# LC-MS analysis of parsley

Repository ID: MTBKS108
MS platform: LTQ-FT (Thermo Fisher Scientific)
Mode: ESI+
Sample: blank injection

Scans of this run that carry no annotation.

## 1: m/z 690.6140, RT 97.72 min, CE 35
mz,intensity
673.344,53
672.591,100
655.174,38
652.504,18
644.974,20
637.063,42
497.386,19
434.430,18
331.408,17
219.208,26

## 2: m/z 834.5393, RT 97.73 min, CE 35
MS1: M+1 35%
mz,intensity
818.974,41
801.322,50
593.637,16
588.486,15
578.498,14
575.518,74
573.481,16
539.256,83
337.368,46
313.284,100

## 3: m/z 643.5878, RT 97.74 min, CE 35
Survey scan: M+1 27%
mz,intensity
626.147,69
625.406,100
608.169,56
583.371,44
569.453,53
539.222,34
496.810,35
489.895,32
481.466,31
415.146,33

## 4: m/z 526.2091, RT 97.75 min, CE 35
mz,intensity
509.257,49
508.356,84
507.515,59
489.268,31
466.293,100
462.962,36
431.236,35
380.292,36
327.251,39
211.181,38

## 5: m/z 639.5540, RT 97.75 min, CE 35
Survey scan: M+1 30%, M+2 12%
mz,intensity
622.295,18
621.365,100
611.344,34
579.201,34
551.243,19
539.462,19
451.358,20
406.880,25
389.260,81
330.329,20

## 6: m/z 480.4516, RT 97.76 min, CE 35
mz,intensity
463.406,50
462.445,100
448.523,21
437.228,20
423.352,32
422.312,26
420.214,25
343.660,20
308.243,23
180.223,21

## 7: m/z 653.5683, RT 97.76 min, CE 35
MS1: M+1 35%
mz,intensity
635.516,100
619.183,9
593.313,19
579.184,7
465.294,8
407.381,8
403.326,14
389.408,7
383.178,20
371.419,9

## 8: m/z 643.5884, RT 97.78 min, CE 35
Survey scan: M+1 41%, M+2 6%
mz,intensity
626.170,33
625.383,100
607.510,47
599.767,22
583.527,33
565.190,26
555.543,25
541.762,22
520.026,22
432.132,21

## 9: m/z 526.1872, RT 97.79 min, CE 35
mz,intensity
509.419,100
508.330,71
477.190,56
466.386,38
465.548,46
463.278,27
424.447,24
347.998,22
287.109,26
208.124,39

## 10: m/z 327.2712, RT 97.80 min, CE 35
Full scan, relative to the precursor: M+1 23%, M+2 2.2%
mz,intensity
310.198,100
309.229,4
292.096,5
282.238,5
281.324,3
250.246,7
228.137,6
227.157,3
214.104,5
143.911,3

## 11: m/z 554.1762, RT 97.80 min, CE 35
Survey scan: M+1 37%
mz,intensity
537.343,40
536.427,73
535.446,100
518.440,42
508.268,29
493.239,94
479.422,34
353.242,31
351.103,34
291.273,31

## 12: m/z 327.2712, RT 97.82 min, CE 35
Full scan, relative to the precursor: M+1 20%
mz,intensity
311.133,4
310.170,100
297.131,3
292.206,6
282.299,6
250.298,7
249.095,3
214.178,6
213.005,3
129.014,4

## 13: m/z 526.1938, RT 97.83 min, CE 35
mz,intensity
509.400,100
508.211,76
507.345,65
490.488,30
465.148,26
407.780,23
393.983,44
340.124,27
294.219,24
266.060,28

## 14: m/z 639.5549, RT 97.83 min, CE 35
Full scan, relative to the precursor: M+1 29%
mz,intensity
622.441,20
621.386,100
611.357,23
579.316,18
565.217,22
407.203,14
389.232,81
387.274,25
369.311,14
293.127,15

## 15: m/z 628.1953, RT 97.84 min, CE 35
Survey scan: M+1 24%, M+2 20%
mz,intensity
610.286,52
609.372,100
596.411,30
582.207,42
570.551,37
440.400,31
425.386,28
415.148,24
393.318,38
367.300,45

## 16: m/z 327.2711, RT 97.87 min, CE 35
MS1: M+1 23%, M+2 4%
mz,intensity
311.161,4
310.149,100
296.958,4
292.182,4
282.158,3
250.234,6
228.110,3
130.071,3
128.994,3

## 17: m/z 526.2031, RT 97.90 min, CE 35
mz,intensity
509.324,100
508.600,69
507.419,44
479.269,18
452.342,17
451.450,19
432.149,19
424.119,16
364.196,19
327.338,24

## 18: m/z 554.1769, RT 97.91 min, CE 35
mz,intensity
536.403,80
535.369,100
523.465,55
505.276,42
495.403,67
493.394,85
464.923,45
439.308,42
409.366,41
305.213,42

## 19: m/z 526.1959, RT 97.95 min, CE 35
mz,intensity
509.389,100
508.378,92
507.407,31
490.341,22
466.857,16
464.087,23
422.286,25
421.049,20
321.679,21
235.047,17

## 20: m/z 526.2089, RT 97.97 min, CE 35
mz,intensity
509.442,100
508.258,78
507.494,86
494.291,36
468.334,26
466.728,34
459.161,25
452.418,23
340.999,25
327.010,33

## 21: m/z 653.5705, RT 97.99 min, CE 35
mz,intensity
635.575,100
618.711,10
593.441,33
579.462,10
565.528,9
495.573,11
419.278,9
383.229,27
373.261,11
349.422,10

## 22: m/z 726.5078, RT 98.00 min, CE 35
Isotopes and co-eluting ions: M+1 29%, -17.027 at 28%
mz,intensity
708.937,83
695.346,13
691.158,17
671.272,16
666.359,16
647.223,13
637.984,9
614.646,11
597.561,100
496.294,11

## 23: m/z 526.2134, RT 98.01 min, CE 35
mz,intensity
517.289,19
509.402,100
508.577,45
507.462,47
495.442,16
494.169,27
477.338,33
465.855,21
452.143,18
327.405,24

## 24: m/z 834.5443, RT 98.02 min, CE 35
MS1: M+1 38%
mz,intensity
817.299,100
816.504,27
799.396,54
781.745,21
591.349,78
573.393,79
561.369,36
539.332,60
335.307,43
313.376,65

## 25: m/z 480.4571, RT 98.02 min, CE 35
mz,intensity
463.419,62
462.354,100
423.390,20
421.710,19
420.282,22
366.427,23
336.349,24
324.115,19
236.071,39
193.072,27

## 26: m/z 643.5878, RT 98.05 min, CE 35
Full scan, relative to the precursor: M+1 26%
mz,intensity
627.531,86
626.561,97
609.079,100
599.424,26
591.240,32
556.472,42
539.744,25
439.691,35
399.267,35
396.338,35

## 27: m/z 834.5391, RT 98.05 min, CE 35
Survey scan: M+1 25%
mz,intensity
817.248,100
799.636,23
781.428,21
734.708,11
591.265,81
573.525,62
561.123,36
539.067,27
335.271,40
313.338,46

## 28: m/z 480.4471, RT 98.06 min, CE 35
mz,intensity
462.321,100
449.295,13
433.516,10
422.348,22
420.309,33
419.197,16
393.348,13
373.224,11
350.105,10
251.304,10

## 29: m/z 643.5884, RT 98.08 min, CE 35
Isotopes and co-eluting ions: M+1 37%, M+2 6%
mz,intensity
627.505,39
626.584,100
608.288,20
586.597,36
571.680,21
549.924,25
532.472,20
459.150,19
389.162,32
311.139,19

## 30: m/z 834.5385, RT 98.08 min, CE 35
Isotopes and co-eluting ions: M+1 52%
mz,intensity
817.379,82
799.452,61
591.257,95
590.570,16
573.559,100
561.276,25
539.136,47
504.715,16
335.321,28
313.309,78

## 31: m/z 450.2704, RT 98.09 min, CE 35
mz,intensity
432.389,100
392.420,22
390.330,47
388.018,18
348.341,20
343.104,15
336.246,17
275.143,15
194.875,17
171.148,19

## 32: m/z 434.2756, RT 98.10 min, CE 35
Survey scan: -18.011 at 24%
mz,intensity
416.466,61
415.675,21
402.972,100
400.393,13
388.296,13
376.223,18
359.839,15
348.651,22
346.299,18
328.755,20

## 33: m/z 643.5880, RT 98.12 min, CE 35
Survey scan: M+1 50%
mz,intensity
627.319,54
626.443,100
613.471,26
609.456,20
608.631,75
519.470,19
468.467,27
459.142,48
403.149,19
371.332,21

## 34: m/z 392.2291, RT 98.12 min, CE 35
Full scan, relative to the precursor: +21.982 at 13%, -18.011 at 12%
mz,intensity
374.998,24
374.158,100
361.170,12
356.191,10
346.019,20
305.125,15
298.370,10
280.160,14
166.957,10
123.124,9

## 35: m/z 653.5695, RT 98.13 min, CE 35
mz,intensity
635.561,100
617.369,15
607.505,8
593.468,17
579.401,9
539.362,7
403.389,9
383.307,18
333.187,7
323.189,8

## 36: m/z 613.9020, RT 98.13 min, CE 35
mz,intensity
597.243,26
595.228,100
553.237,25
539.288,24
526.334,40
525.415,27
507.297,29
483.088,45
321.312,31
283.255,52

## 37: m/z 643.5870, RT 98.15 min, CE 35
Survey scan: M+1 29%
mz,intensity
626.525,15
625.664,100
608.249,17
585.453,43
583.437,28
569.339,16
553.509,16
528.828,17
429.341,16
281.265,31

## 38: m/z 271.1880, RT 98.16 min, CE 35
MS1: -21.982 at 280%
mz,intensity
254.056,13
253.158,100
239.209,5
233.209,7
193.116,8
183.075,26
161.126,5
154.977,12
137.034,6
135.112,8

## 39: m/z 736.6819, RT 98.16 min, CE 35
mz,intensity
718.876,100
718.026,61
707.637,49
700.828,61
676.879,87
660.160,52
620.489,47
509.044,45
351.431,65
307.378,61

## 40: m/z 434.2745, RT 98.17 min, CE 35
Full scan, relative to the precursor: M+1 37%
mz,intensity
417.280,12
416.352,95
411.115,18
403.030,100
402.416,18
399.391,18
304.158,12
272.043,18
181.093,16
154.973,15

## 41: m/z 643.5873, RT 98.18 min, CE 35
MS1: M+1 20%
mz,intensity
625.242,100
607.503,60
585.585,33
583.169,43
569.331,34
544.721,33
513.345,37
445.829,35
427.228,43
367.377,37

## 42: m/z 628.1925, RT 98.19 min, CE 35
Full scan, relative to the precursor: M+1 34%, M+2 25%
mz,intensity
610.655,23
609.551,100
593.207,21
592.383,33
584.503,27
581.785,28
497.344,38
447.363,20
422.204,37
345.715,26

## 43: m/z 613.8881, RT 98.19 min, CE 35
mz,intensity
596.261,100
595.359,82
594.662,86
552.835,77
525.387,58
483.232,69
467.294,34
367.162,49
346.290,37
293.268,33

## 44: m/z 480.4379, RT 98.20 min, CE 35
mz,intensity
463.277,51
462.331,100
444.495,69
434.501,31
423.331,43
422.517,53
417.380,20
393.249,34
319.181,32
293.199,36

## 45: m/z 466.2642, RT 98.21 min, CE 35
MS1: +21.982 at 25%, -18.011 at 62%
mz,intensity
448.299,100
430.003,31
420.230,22
408.490,25
407.247,25
406.313,53
333.411,18
275.977,23
248.218,18
182.998,24

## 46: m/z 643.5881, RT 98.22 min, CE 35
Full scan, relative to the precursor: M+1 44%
mz,intensity
626.365,24
625.486,100
571.124,18
557.357,18
555.442,26
548.602,21
545.449,16
495.586,20
399.268,22
325.104,20

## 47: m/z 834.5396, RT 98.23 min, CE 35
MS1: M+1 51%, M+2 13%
mz,intensity
819.636,10
818.966,50
801.491,27
776.177,19
592.814,17
591.826,13
575.625,59
563.040,10
539.390,26
313.307,100

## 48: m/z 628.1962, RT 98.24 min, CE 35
mz,intensity
611.042,46
593.247,47
592.193,67
568.018,47
554.308,49
553.321,81
498.439,60
415.318,45
371.220,54
266.969,100

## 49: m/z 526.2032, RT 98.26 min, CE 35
mz,intensity
509.344,63
508.462,87
507.415,100
498.675,34
489.530,26
466.170,41
463.248,25
461.264,33
449.761,38
393.333,33

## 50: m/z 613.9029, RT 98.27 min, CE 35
mz,intensity
597.412,21
596.340,38
595.398,100
577.353,25
569.199,26
536.535,22
525.508,22
481.275,26
382.952,20
381.247,21

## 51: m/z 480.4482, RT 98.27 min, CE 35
mz,intensity
463.429,82
462.429,100
445.371,22
423.287,40
422.360,84
421.193,24
420.453,23
405.808,39
321.842,25
298.299,20

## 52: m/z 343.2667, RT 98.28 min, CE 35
mz,intensity
326.055,2
325.163,100
307.183,3
301.170,3
283.135,2
255.249,5
123.027,3

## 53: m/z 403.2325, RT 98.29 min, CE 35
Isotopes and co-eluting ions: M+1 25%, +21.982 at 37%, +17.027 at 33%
mz,intensity
385.476,13
361.040,15
328.995,100
272.943,9
271.218,7
268.840,7
255.089,16
197.138,6
153.052,10
150.978,5

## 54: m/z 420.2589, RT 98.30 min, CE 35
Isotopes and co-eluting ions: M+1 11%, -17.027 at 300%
mz,intensity
403.039,15
402.303,92
385.107,16
379.206,12
376.694,11
374.315,100
362.248,13
361.293,19
266.322,14
123.022,12

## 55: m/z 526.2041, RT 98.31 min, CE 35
mz,intensity
509.303,100
508.359,35
507.422,79
482.676,16
466.321,20
425.307,23
417.510,19
295.082,16
224.930,16
190.802,18

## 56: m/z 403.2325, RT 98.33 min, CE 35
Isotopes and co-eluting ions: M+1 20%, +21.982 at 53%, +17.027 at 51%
mz,intensity
385.260,10
360.832,6
328.902,100
272.889,8
271.195,5
255.146,18
211.015,7
193.028,5
152.947,7
150.953,5

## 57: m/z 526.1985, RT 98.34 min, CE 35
mz,intensity
509.333,100
508.600,58
507.444,40
480.956,22
479.375,24
468.440,34
458.221,23
420.866,19
272.121,32
238.158,20

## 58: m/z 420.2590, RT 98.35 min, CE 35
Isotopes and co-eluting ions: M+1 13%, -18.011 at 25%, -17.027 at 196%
mz,intensity
402.364,64
384.192,30
374.269,100
370.942,19
362.392,29
361.374,29
360.296,22
324.921,10
320.214,10
293.070,21

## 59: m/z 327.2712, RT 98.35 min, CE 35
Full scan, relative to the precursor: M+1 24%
mz,intensity
311.205,4
310.204,100
292.289,6
282.260,10
268.225,3
250.255,6
228.254,3
227.102,2
214.263,3

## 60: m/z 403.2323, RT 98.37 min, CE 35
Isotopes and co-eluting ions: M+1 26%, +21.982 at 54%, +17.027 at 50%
mz,intensity
384.951,26
361.136,12
353.316,7
328.832,100
283.324,14
272.977,9
271.051,11
255.013,25
197.155,6
152.940,13

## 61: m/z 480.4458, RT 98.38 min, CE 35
mz,intensity
463.273,41
462.325,100
444.504,21
435.821,27
423.249,39
422.299,25
421.308,31
420.392,25
393.225,29
293.247,17

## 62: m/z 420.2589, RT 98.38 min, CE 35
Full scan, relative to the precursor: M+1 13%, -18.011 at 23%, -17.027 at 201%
mz,intensity
405.476,28
403.101,55
402.277,64
389.113,34
384.848,55
374.365,100
362.394,19
361.373,26
356.335,21
259.114,29

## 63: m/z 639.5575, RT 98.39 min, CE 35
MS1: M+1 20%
mz,intensity
621.454,100
611.337,28
593.686,10
579.374,16
509.455,17
407.101,26
406.450,12
393.403,11
389.266,53
387.137,25

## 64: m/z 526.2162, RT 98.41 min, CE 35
mz,intensity
509.359,80
508.367,30
507.449,100
468.126,24
466.095,30
439.315,25
353.166,36
338.171,23
335.273,37
278.698,21

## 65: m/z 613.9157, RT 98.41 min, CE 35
mz,intensity
596.222,71
595.316,100
578.310,28
577.226,47
553.447,26
525.390,33
497.358,27
407.322,34
335.010,48
309.228,25

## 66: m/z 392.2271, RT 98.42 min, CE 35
mz,intensity
341.179,38
334.352,72
332.376,100
318.220,39
309.050,48
308.283,44
279.849,63
235.973,38
195.117,45
149.161,42

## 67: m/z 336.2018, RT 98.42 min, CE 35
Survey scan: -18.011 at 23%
mz,intensity
319.092,59
318.128,100
294.960,9
261.100,13
200.913,12
194.984,18
169.126,16
152.141,14
123.039,32
115.065,21

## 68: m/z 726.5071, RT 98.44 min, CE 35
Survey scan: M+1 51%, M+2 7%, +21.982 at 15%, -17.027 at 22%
mz,intensity
709.266,35
708.318,61
677.446,11
666.380,29
664.481,15
597.401,100
544.643,11
538.464,18
331.302,13
305.019,12

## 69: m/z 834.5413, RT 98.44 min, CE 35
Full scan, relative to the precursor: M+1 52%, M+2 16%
mz,intensity
817.040,100
799.464,45
781.451,15
591.151,70
573.531,70
561.132,30
539.283,39
335.272,41
317.368,14
313.338,82

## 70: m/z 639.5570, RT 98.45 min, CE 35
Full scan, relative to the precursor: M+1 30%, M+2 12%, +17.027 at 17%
mz,intensity
621.464,100
603.337,17
579.269,22
563.402,13
551.399,13
406.945,22
393.261,16
389.372,54
371.242,16
369.371,20

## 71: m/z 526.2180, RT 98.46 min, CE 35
mz,intensity
509.279,100
508.512,74
495.100,41
491.381,38
468.487,28
466.566,32
422.260,32
411.358,32
354.092,37
323.142,28

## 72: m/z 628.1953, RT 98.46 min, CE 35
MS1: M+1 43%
mz,intensity
611.160,42
610.164,100
609.162,31
592.485,23
591.572,22
578.550,24
569.866,33
507.336,23
375.209,25
371.121,35

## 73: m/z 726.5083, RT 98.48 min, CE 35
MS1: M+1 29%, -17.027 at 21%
mz,intensity
709.003,69
708.163,20
695.448,9
690.945,19
679.962,10
600.683,10
597.606,100
526.286,9
506.213,9
423.465,9

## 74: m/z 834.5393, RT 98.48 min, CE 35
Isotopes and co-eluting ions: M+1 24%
mz,intensity
817.355,100
816.509,25
799.062,14
781.322,11
591.216,77
573.566,54
561.199,14
539.334,24
335.299,30
313.386,35

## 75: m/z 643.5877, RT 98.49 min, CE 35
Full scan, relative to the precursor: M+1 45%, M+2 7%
mz,intensity
627.260,100
626.388,96
608.852,61
587.633,18
563.025,23
456.295,30
440.351,20
401.172,23
325.280,27
324.208,24

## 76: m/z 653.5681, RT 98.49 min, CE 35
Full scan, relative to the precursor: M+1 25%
mz,intensity
635.533,100
625.742,10
617.396,10
593.491,18
407.116,10
393.117,10
383.383,33
351.261,12
265.323,14
221.223,10

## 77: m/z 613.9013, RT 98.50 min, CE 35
mz,intensity
596.489,100
595.372,93
578.485,90
555.318,37
524.919,34
465.341,41
441.651,36
425.196,34
366.745,35
353.214,37

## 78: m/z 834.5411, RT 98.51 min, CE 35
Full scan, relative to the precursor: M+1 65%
mz,intensity
817.524,74
816.841,34
799.584,46
781.489,16
591.464,52
590.857,36
573.494,100
561.134,45
539.240,33
335.306,38

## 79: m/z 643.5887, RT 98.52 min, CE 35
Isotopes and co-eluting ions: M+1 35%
mz,intensity
627.423,100
626.406,75
609.247,25
598.327,20
595.095,33
591.313,27
570.391,24
514.160,28
424.127,24
363.403,38

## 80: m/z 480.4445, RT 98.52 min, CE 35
mz,intensity
463.400,44
462.435,100
452.871,21
434.179,17
422.131,21
420.272,16
406.193,17
392.295,27
378.384,22
350.169,19

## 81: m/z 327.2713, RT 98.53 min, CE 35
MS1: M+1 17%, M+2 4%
mz,intensity
311.098,3
310.193,100
292.141,4
282.220,34
250.196,8
228.183,5
156.016,5
123.012,3
110.995,3
108.999,3

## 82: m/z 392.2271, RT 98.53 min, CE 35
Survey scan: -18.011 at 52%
mz,intensity
375.369,87
373.863,100
328.845,50
316.695,37
264.981,39
207.215,48
168.999,33
149.066,83
137.148,34
115.113,42

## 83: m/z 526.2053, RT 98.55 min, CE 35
mz,intensity
509.351,100
508.460,84
507.405,83
466.385,57
463.325,45
442.665,23
396.253,49
354.405,31
319.289,30
235.034,35

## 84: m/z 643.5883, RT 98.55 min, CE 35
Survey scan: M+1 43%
mz,intensity
627.266,100
626.237,80
609.294,34
602.806,44
557.596,31
549.336,30
540.605,32
456.411,27
369.354,27
306.291,27

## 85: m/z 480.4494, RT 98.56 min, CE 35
mz,intensity
463.286,19
462.346,100
445.208,28
434.237,19
423.449,29
418.018,16
392.321,14
389.749,15
375.365,26
270.166,21

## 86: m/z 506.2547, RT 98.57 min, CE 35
mz,intensity
488.751,69
487.884,100
463.840,26
462.480,25
459.936,30
449.317,40
447.320,65
418.200,23
375.341,21
253.038,20

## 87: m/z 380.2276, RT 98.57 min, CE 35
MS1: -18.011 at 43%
mz,intensity
363.298,18
362.281,100
345.269,21
340.288,11
339.149,23
336.294,12
334.343,13
326.794,14
320.076,30
180.138,14

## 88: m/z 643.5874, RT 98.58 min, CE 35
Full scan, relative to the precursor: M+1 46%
mz,intensity
626.660,36
625.956,94
625.295,100
585.330,53
583.569,52
453.350,35
439.301,43
397.286,38
385.468,56
362.336,34

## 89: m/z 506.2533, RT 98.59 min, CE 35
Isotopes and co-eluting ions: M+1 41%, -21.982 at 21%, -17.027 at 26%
mz,intensity
488.341,100
487.453,65
460.980,29
448.364,25
447.529,63
417.260,25
411.426,26
402.245,31
335.212,26
291.302,33

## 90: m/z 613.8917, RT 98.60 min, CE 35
mz,intensity
596.515,100
595.360,99
564.423,42
538.994,60
496.354,46
441.438,43
383.313,38
381.263,40
347.393,53
307.361,38

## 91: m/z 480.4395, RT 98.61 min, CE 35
mz,intensity
463.406,52
462.275,85
434.052,40
423.291,55
422.351,65
420.231,37
418.079,37
393.350,100
392.068,38
278.211,39

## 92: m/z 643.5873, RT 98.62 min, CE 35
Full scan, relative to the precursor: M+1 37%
mz,intensity
626.489,35
625.680,100
624.956,57
607.367,44
585.493,82
574.569,27
555.641,29
455.501,24
427.336,41
397.353,29

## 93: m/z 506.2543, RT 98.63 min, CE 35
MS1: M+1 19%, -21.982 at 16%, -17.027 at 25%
mz,intensity
488.160,100
487.401,19
470.930,16
469.407,20
462.538,18
461.290,16
460.213,15
418.222,18
417.329,19
361.284,14

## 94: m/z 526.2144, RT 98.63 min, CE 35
mz,intensity
509.392,59
508.495,100
507.341,69
490.282,34
468.655,27
466.283,26
465.252,15
438.379,30
354.168,24
343.355,16

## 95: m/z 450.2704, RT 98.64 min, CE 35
mz,intensity
432.405,100
419.380,20
406.376,16
392.428,13
390.251,13
360.417,17
349.294,27
321.237,14
277.256,15
253.180,15

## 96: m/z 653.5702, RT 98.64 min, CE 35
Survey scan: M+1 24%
mz,intensity
635.327,100
593.234,19
465.320,13
449.239,9
383.275,40
373.032,14
355.407,10
350.749,9
309.100,12
200.912,15

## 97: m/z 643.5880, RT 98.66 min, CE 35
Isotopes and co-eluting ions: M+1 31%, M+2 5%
mz,intensity
626.260,30
625.355,100
585.286,26
583.468,33
556.152,20
511.494,22
450.545,14
445.772,16
413.379,25
381.188,17

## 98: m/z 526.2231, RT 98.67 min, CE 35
mz,intensity
509.271,66
508.472,100
507.505,30
468.386,21
466.995,53
463.444,16
459.771,16
452.424,16
408.187,20
221.153,23

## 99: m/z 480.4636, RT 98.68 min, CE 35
mz,intensity
463.280,37
462.347,100
444.447,16
438.719,19
423.194,17
422.173,19
421.258,13
337.401,17
336.699,12
332.118,11

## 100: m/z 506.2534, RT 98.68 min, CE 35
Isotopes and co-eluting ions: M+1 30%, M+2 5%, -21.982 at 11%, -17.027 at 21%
mz,intensity
489.381,100
488.732,47
449.040,55
447.357,92
407.488,41
393.261,36
359.230,27
335.117,24
321.347,23
307.285,34
